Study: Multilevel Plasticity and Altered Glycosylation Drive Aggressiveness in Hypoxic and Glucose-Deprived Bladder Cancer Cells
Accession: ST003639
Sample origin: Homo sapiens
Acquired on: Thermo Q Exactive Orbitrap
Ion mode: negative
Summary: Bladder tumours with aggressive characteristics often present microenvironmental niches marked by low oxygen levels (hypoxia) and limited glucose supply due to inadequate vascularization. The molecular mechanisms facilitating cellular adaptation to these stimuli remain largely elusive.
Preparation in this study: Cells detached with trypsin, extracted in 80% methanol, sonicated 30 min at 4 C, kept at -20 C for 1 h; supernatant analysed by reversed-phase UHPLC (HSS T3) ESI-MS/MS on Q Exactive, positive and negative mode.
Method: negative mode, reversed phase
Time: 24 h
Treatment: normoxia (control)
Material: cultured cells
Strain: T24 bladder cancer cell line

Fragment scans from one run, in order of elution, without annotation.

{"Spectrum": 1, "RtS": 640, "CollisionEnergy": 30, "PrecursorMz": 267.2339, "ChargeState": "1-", "masses": [267.234,164.894,101.945,240.265], "heights": [10000,261,220,190]}

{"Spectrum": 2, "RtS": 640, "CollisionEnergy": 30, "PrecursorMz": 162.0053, "masses": [115.920,118.015,66.009,61.987,116.920,118.992], "heights": [10000,2566,1864,1372,706,500]}

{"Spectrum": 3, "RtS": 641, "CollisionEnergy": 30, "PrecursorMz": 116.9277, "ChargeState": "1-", "masses": [116.928,66.009,99.925,90.009,100.925], "heights": [10000,2499,2341,540,158]}

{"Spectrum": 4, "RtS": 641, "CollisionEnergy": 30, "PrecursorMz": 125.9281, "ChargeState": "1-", "masses": [125.928,67.060,50.904], "heights": [10000,119,101]}

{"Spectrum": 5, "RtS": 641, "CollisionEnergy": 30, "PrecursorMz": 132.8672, "masses": [132.867,68.995,115.920,112.985,90.008], "heights": [10000,4014,1868,1232,294]}

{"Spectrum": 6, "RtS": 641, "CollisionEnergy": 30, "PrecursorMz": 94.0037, "masses": [94.004,66.008,67.000,50.554,56.228], "heights": [10000,2651,2070,1659,1603]}

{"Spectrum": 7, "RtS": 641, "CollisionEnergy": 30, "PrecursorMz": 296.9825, "masses": [112.985,68.995,164.893,276.039], "heights": [10000,5869,773,543]}

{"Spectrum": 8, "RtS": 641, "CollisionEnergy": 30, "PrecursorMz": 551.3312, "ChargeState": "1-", "masses": [164.899,277.123,431.951,164.942,549.282], "heights": [10000,9302,8228,7666,7109]}

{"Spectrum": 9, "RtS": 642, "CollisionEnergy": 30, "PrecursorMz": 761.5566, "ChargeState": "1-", "masses": [61.987], "heights": [10000]}

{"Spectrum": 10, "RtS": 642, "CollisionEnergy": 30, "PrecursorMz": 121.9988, "masses": [96.019,61.987,94.980,85.586,59.750,61.260,88.748,51.677], "heights": [10000,7373,2137,1881,1572,1479,1385,1166]}

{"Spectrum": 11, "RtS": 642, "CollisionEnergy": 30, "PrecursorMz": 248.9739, "masses": [248.974,164.895,136.129,208.932,99.026,66.019,101.127,112.985,79.956,61.922,88.032], "heights": [10000,1240,713,665,641,610,594,563,549,540,498]}

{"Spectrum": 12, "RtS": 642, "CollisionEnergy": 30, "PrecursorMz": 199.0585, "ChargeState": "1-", "masses": [61.987], "heights": [10000]}

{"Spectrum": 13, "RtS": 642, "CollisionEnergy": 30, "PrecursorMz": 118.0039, "masses": [66.009,118.004,100.925], "heights": [10000,1984,585]}

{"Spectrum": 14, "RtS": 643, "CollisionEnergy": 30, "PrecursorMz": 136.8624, "masses": [136.862,99.925,66.009,93.020,65.013,79.956,82.105,80.964,109.004,70.920,65.997], "heights": [10000,2361,1995,863,716,663,591,586,574,439,423]}

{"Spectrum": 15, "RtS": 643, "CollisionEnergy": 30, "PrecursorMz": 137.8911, "masses": [137.891,96.959,77.964,95.975,112.983,82.972,107.062,52.041,70.931], "heights": [10000,9229,1545,835,771,663,659,564,546]}

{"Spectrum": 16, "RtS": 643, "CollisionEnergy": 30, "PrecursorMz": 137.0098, "masses": [99.925,66.009,79.956,65.997,80.964,137.009,72.948,54.912], "heights": [10000,5748,3509,3315,3300,3100,2302,1973]}

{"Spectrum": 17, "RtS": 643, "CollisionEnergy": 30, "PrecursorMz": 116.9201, "masses": [99.925,66.009,90.009,100.925], "heights": [10000,7567,2446,1189]}

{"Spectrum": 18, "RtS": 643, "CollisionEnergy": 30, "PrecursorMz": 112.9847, "masses": [68.995], "heights": [10000]}

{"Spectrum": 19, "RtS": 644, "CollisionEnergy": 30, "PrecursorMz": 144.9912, "masses": [80.995,115.920,144.992,118.014,94.004,65.997,77.103], "heights": [10000,6978,873,687,668,638,472]}

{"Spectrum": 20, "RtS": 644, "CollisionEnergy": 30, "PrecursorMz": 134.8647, "masses": [134.865,99.925], "heights": [10000,2898]}

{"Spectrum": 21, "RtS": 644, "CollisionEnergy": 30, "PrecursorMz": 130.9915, "masses": [61.987], "heights": [10000]}

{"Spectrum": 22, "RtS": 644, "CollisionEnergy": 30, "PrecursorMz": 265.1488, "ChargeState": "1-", "masses": [265.149,96.959], "heights": [10000,9272]}

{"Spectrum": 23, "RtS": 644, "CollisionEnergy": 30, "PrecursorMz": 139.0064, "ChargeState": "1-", "masses": [96.959,139.006,97.930], "heights": [10000,3152,1721]}

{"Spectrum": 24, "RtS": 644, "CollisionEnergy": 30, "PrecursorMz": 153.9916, "masses": [87.999,127.025,153.992,85.003,103.994,112.962,73.057], "heights": [10000,9248,6812,6777,687,556,513]}

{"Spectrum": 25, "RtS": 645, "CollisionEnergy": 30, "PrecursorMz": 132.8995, "masses": [132.900,68.995,115.920,112.985,90.008,78.973], "heights": [10000,7466,5006,2449,465,332]}

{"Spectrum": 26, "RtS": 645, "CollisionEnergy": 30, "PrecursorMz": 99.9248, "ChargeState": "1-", "masses": [99.925,54.155,62.705,59.775,53.505], "heights": [10000,189,180,170,166]}

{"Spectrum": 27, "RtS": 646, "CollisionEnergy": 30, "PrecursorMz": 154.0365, "masses": [87.999,127.025,85.003,154.037,66.009], "heights": [10000,10000,6108,747,696]}

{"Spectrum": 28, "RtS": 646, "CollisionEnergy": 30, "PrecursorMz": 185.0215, "masses": [90.009,185.023,164.901,164.872,164.850,157.026,104.093,66.008], "heights": [10000,2137,981,685,611,588,462,438]}

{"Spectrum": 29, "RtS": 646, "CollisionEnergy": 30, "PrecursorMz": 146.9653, "masses": [61.987], "heights": [10000]}

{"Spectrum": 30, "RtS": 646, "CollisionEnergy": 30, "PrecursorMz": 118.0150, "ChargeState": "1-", "masses": [66.009,118.015,100.925], "heights": [10000,6987,536]}

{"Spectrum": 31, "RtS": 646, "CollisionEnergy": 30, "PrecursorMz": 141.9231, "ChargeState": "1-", "masses": [99.925,109.933,100.925,141.923], "heights": [10000,980,525,439]}

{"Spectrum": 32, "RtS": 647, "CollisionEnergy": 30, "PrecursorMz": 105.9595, "masses": [105.960,83.341,65.013,72.510,86.240,65.205], "heights": [10000,175,162,155,154,145]}

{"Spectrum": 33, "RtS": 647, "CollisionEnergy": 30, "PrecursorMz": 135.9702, "masses": [135.970,93.020,65.013,66.008,80.964,100.925,99.925,109.998,80.920], "heights": [10000,2827,2197,1989,1957,679,495,359,330]}

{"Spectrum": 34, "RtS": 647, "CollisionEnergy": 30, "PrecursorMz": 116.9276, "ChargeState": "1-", "masses": [116.928,99.925,66.009,90.009,100.925], "heights": [10000,2461,2395,496,236]}

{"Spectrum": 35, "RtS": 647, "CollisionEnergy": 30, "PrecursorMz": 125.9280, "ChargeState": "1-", "masses": [125.928,94.980,106.920], "heights": [10000,126,111]}

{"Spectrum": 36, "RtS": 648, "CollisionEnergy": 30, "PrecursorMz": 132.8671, "masses": [132.867,68.995,115.920,112.984,90.009,97.930,67.925], "heights": [10000,2729,1375,1136,289,271,149]}

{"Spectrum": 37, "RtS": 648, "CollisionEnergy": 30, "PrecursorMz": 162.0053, "masses": [115.920,118.015,66.009,116.920,61.987,118.992], "heights": [10000,3271,1754,930,818,520]}

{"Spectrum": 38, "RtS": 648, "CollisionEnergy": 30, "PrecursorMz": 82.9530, "masses": [82.953,66.958,63.033], "heights": [10000,580,56]}

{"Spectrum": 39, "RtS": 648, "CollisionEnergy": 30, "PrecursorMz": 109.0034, "masses": [81.992,99.925,93.472,102.871,60.279,59.836,52.847], "heights": [10000,6738,5703,5508,5356,5088,4512]}

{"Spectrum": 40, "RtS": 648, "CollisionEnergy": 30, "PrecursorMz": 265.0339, "masses": [96.959], "heights": [10000]}

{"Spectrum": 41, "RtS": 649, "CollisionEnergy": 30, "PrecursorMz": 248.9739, "masses": [248.974,164.908,107.376,157.243], "heights": [10000,557,512,418]}

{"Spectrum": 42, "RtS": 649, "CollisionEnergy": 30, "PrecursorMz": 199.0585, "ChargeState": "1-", "masses": [61.987], "heights": [10000]}

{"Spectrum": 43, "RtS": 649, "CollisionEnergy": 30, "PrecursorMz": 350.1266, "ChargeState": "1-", "masses": [265.149,96.959,350.129,61.987,164.897], "heights": [10000,5972,1094,801,707]}

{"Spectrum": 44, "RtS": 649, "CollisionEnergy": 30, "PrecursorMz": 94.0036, "masses": [94.004,66.008,79.956,68.937], "heights": [10000,6665,2474,1464]}

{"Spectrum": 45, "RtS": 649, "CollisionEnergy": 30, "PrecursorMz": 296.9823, "masses": [112.985,68.995,183.012,164.902,209.254,202.899], "heights": [10000,5513,1487,641,473,451]}

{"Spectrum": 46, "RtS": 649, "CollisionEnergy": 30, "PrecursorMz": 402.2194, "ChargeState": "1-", "masses": [265.149,96.959,164.899], "heights": [10000,4045,422]}

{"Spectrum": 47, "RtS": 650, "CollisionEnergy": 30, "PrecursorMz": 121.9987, "masses": [96.020,61.987,79.956,77.045], "heights": [10000,1842,1431,994]}

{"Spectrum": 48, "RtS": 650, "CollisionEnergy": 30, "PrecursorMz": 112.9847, "masses": [68.995], "heights": [10000]}

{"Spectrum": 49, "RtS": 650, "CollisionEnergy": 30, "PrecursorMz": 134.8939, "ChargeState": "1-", "masses": [134.894,99.925,109.897,105.879], "heights": [10000,332,56,54]}

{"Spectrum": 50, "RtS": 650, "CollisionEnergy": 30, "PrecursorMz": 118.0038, "masses": [66.009,118.004], "heights": [10000,2050]}

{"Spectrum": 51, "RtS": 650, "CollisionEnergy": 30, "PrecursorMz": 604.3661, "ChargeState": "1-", "masses": [61.987,265.149], "heights": [10000,795]}

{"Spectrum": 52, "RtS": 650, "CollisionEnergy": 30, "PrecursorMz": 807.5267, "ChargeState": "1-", "masses": [265.149,96.959], "heights": [10000,2969]}

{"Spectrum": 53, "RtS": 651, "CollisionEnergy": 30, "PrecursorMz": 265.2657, "masses": [96.959], "heights": [10000]}

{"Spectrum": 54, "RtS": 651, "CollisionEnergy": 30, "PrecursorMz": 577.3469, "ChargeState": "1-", "masses": [431.994,238.170,196.700,182.725,164.931], "heights": [10000,7729,7646,7383,6353]}

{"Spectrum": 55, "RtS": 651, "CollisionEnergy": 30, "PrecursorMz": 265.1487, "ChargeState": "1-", "masses": [265.149,96.959], "heights": [10000,7910]}

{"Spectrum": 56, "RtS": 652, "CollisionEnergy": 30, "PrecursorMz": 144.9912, "masses": [80.995,115.920,62.988,65.997,118.015,144.992,79.957,132.007,66.008], "heights": [10000,3782,845,606,567,487,485,475,469]}

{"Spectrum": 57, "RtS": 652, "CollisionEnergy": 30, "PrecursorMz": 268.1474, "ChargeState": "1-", "masses": [98.955,268.149,98.963,96.959], "heights": [10000,5386,1971,1293]}

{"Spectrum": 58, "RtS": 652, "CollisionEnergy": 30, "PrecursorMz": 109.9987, "masses": [109.999,65.997,99.925,83.877], "heights": [10000,468,421,195]}

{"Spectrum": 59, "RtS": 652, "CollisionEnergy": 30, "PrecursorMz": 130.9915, "masses": [61.987], "heights": [10000]}

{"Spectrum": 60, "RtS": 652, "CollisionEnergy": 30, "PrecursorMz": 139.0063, "masses": [96.959,139.007,97.931], "heights": [10000,3250,1743]}

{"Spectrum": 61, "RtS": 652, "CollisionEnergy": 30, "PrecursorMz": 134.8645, "masses": [134.865,99.925], "heights": [10000,3035]}

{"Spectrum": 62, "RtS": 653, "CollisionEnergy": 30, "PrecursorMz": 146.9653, "masses": [61.987], "heights": [10000]}

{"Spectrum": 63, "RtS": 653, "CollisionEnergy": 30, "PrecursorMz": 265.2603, "masses": [96.959], "heights": [10000]}
